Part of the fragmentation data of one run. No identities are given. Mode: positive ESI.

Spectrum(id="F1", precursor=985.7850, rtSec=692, peaks=[
    (195.0376, 21),
    (239.2400, 24),
    (265.2535, 54),
    (549.4877, 71),
    (577.5179, 802),
    (600.5079, 30),
    (602.5215, 28),
    (605.5491, 280),
    (633.5797, 57),
    (661.6132, 321),
    (663.6326, 999),
    (687.6165, 29),
    (688.6478, 34),
    (689.6464, 983),
    (691.6613, 21),
    (717.6809, 88),
    (840.6563, 25),
    (903.7390, 124),
    (927.7294, 34),
    (962.8906, 38),
    (982.7175, 21)
])

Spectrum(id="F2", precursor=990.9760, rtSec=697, peaks=[
    (263.2361, 33),
    (575.5021, 197),
    (576.5059, 475),
    (577.5101, 389),
    (603.5349, 257),
    (604.5386, 768),
    (605.5408, 640),
    (687.6280, 79),
    (688.6318, 366),
    (689.6381, 626),
    (690.6475, 670),
    (691.6525, 999),
    (692.6635, 712),
    (693.6666, 842),
    (715.6609, 96),
    (716.6632, 424),
    (717.6666, 631),
    (905.7651, 64),
    (973.9084, 88),
    (987.7810, 85)
])

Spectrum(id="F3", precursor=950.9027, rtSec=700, peaks=[
    (265.2490, 9),
    (313.2539, 10),
    (315.2678, 14),
    (339.2928, 13),
    (523.4684, 9),
    (537.4872, 25),
    (551.5031, 164),
    (565.5152, 59),
    (575.5070, 10),
    (579.5334, 95),
    (579.5662, 10),
    (593.5531, 12),
    (599.5048, 68),
    (600.5037, 10),
    (601.5167, 143),
    (603.5322, 123),
    (605.5385, 16),
    (621.5851, 13),
    (629.5471, 13),
    (635.5999, 10),
    (649.5178, 9),
    (649.6109, 155),
    (651.5315, 165),
    (652.5435, 14),
    (653.5491, 133),
    (663.6286, 52),
    (677.6434, 433),
    (691.6597, 30),
    (705.6720, 37),
    (933.7857, 155),
    (947.8103, 11),
    (947.8707, 22),
    (950.9075, 999)
])

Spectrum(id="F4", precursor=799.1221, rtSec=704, peaks=[
    (217.0177, 553),
    (393.0366, 24),
    (411.0474, 999),
    (524.4707, 33),
    (525.4797, 40),
    (587.0569, 71),
    (605.0762, 290),
    (781.0817, 21)
])

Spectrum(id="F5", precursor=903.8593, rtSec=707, peaks=[
    (601.5190, 147),
    (602.5232, 278),
    (603.5344, 575),
    (604.5383, 999),
    (605.5483, 148),
    (606.5525, 236),
    (621.4864, 34),
    (623.5002, 56),
    (630.5558, 21),
    (886.7932, 107),
    (900.8999, 59)
])

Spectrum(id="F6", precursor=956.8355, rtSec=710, peaks=[
    (165.0902, 58),
    (263.2341, 17),
    (265.2570, 9),
    (319.2654, 6),
    (337.2742, 12),
    (339.2971, 7),
    (429.3734, 35),
    (525.4666, 12),
    (527.4724, 21),
    (528.4777, 157),
    (543.4881, 11),
    (575.5025, 9),
    (576.5234, 10),
    (577.5185, 7),
    (599.5063, 198),
    (600.5085, 9),
    (601.5215, 276),
    (602.5502, 6),
    (603.5300, 11),
    (603.5508, 17),
    (606.5492, 7),
    (607.5623, 10),
    (655.5629, 12),
    (657.5814, 41),
    (659.5988, 30),
    (674.5342, 8),
    (762.6140, 8),
    (868.6732, 7),
    (881.7672, 28),
    (898.7421, 7),
    (924.7005, 7),
    (938.6854, 10),
    (939.8564, 11),
    (953.7787, 20),
    (953.8260, 10),
    (956.8428, 999)
])

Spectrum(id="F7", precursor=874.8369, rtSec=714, peaks=[
    (263.2370, 45),
    (265.2523, 23),
    (313.2735, 21),
    (573.4896, 25),
    (575.5037, 951),
    (576.5079, 103),
    (577.5184, 875),
    (600.5068, 54),
    (601.5194, 999),
    (603.5334, 120),
    (839.7472, 32),
    (857.7584, 222),
    (872.0074, 48)
])

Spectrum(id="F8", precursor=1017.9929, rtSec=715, peaks=[
    (263.2372, 32),
    (575.5051, 158),
    (576.5067, 219),
    (603.5358, 533),
    (604.5388, 762),
    (631.5654, 36),
    (632.5718, 60),
    (688.6360, 50),
    (715.6608, 183),
    (716.6642, 479),
    (717.6771, 409),
    (718.6802, 999),
    (719.6906, 312),
    (720.6957, 752),
    (743.6968, 124),
    (744.6944, 344),
    (772.7267, 31),
    (1000.9337, 55),
    (1014.7514, 30)
])

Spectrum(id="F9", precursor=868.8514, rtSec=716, peaks=[
    (262.2538, 130),
    (264.2682, 25),
    (269.2251, 7),
    (311.2480, 10),
    (337.2742, 10),
    (392.3875, 16),
    (521.4506, 9),
    (547.4737, 51),
    (550.4869, 11),
    (551.4933, 8),
    (552.5067, 23),
    (552.5342, 6),
    (566.5281, 8),
    (567.5245, 12),
    (569.4716, 9),
    (571.4758, 77),
    (573.4927, 28),
    (578.5178, 27),
    (579.5381, 20),
    (580.5337, 25),
    (581.5463, 24),
    (594.5491, 14),
    (595.4658, 8),
    (595.5708, 10),
    (597.4898, 16),
    (597.5226, 8),
    (599.4965, 30),
    (599.5125, 8),
    (612.6063, 144),
    (614.6254, 12),
    (623.4935, 8),
    (623.5211, 7),
    (651.5373, 11),
    (851.7159, 94),
    (865.9331, 7),
    (868.8469, 999)
])

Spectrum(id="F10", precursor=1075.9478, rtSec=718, peaks=[
    (195.0361, 57),
    (505.2625, 6),
    (757.5453, 7),
    (758.5505, 6),
    (771.7259, 6),
    (793.6894, 5),
    (879.7325, 14),
    (880.7487, 15),
    (881.7562, 152),
    (881.8361, 6),
    (905.7859, 10),
    (998.7917, 28),
    (1028.8394, 22),
    (1040.8685, 13),
    (1057.8101, 9),
    (1058.8827, 13),
    (1072.5309, 11),
    (1073.9403, 58),
    (1073.9857, 12),
    (1075.9500, 999)
])

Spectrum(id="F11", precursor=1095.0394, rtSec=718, peaks=[
    (599.5040, 539),
    (601.5179, 80),
    (795.7233, 128),
    (797.7390, 999),
    (799.7557, 29),
    (1059.9719, 33),
    (1077.9799, 481),
    (1091.5190, 32)
])

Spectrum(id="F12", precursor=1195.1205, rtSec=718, peaks=[
    (175.1452, 21),
    (319.2702, 25),
    (461.4768, 38),
    (568.3817, 109),
    (584.3693, 34),
    (599.5030, 460),
    (601.5212, 84),
    (611.5396, 91),
    (627.5330, 151),
    (769.7052, 29),
    (795.7186, 173),
    (797.7398, 999),
    (799.7426, 34),
    (893.8688, 21),
    (895.8437, 26),
    (897.7700, 26),
    (1059.9806, 34),
    (1077.9849, 261),
    (1094.9681, 22),
    (1095.0280, 103),
    (1178.0956, 54)
])

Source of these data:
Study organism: Homo sapiens/Rattus norvegicus
Method: QTOF positive mode
Data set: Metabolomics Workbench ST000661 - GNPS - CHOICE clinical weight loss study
